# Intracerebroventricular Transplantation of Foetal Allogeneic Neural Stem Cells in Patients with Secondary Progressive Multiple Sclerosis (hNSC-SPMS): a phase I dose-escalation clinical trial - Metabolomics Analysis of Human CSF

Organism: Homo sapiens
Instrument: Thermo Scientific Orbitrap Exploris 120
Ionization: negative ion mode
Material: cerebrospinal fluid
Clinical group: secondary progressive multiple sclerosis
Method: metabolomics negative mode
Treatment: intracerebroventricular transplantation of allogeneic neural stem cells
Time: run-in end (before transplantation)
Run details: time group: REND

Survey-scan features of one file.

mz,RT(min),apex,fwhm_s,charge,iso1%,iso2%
299.0265,3.74,3.7e5,8,-,-,-
392.3094,3.74,2.1e5,3,-,-,-
836.1329,3.74,1.2e5,2,-,-,-
893.1560,3.74,9.2e5,5,1,78,-
821.1163,3.74,5.2e5,2,1,70,56
240.0772,3.74,2.6e5,3,-,-,-
903.5247,3.74,1.4e5,3,-,-,-
265.1480,3.74,1.2e5,2,-,-,-
368.2652,3.74,1.2e5,2,-,-,-
403.3065,3.75,8.8e5,5,-,-,-
803.1059,3.75,6.9e5,2,1,73,54
373.0452,3.75,5.8e5,5,1,28,28
581.1405,3.75,4.0e5,3,1,51,34
365.1641,3.75,3.2e5,6,-,-,-
125.9003,3.75,2.9e5,7,-,-,-
411.1697,3.75,2.6e5,3,-,-,-
648.1276,3.75,1.8e5,2,-,-,-
789.1447,3.75,1.7e5,2,-,-,-
653.0884,3.75,1.2e5,3,-,-,-
861.0895,3.75,1.2e5,1,-,-,-
611.3837,3.75,1.1e5,2,-,-,-
639.1277,3.75,1.1e5,3,-,-,-
307.1944,3.75,1.0e5,3,-,-,-
286.0827,3.75,9.9e4,1,-,-,-
769.5345,3.75,9.3e4,2,-,-,-
241.0745,3.75,8.0e4,4,-,-,-
449.0610,3.75,7.5e4,3,-,-,-
285.0831,3.75,4.8e5,3,-,-,-
874.4906,3.75,4.2e5,3,1,46,-
594.1228,3.75,3.8e5,5,-,-,-
926.5220,3.75,2.7e5,2,-,-,-
729.1781,3.75,2.2e5,4,1,66,66
352.2070,3.75,1.9e5,3,-,-,-
225.0077,3.75,1.7e5,4,-,-,-
821.5662,3.75,1.7e5,2,-,-,-
121.0296,3.75,1.5e5,3,-,-,-
535.0985,3.75,1.5e5,2,-,-,-
306.1966,3.75,1.4e5,3,-,-,-
701.5941,3.75,1.2e5,2,-,-,-
819.1370,3.75,1.2e5,3,-,-,-
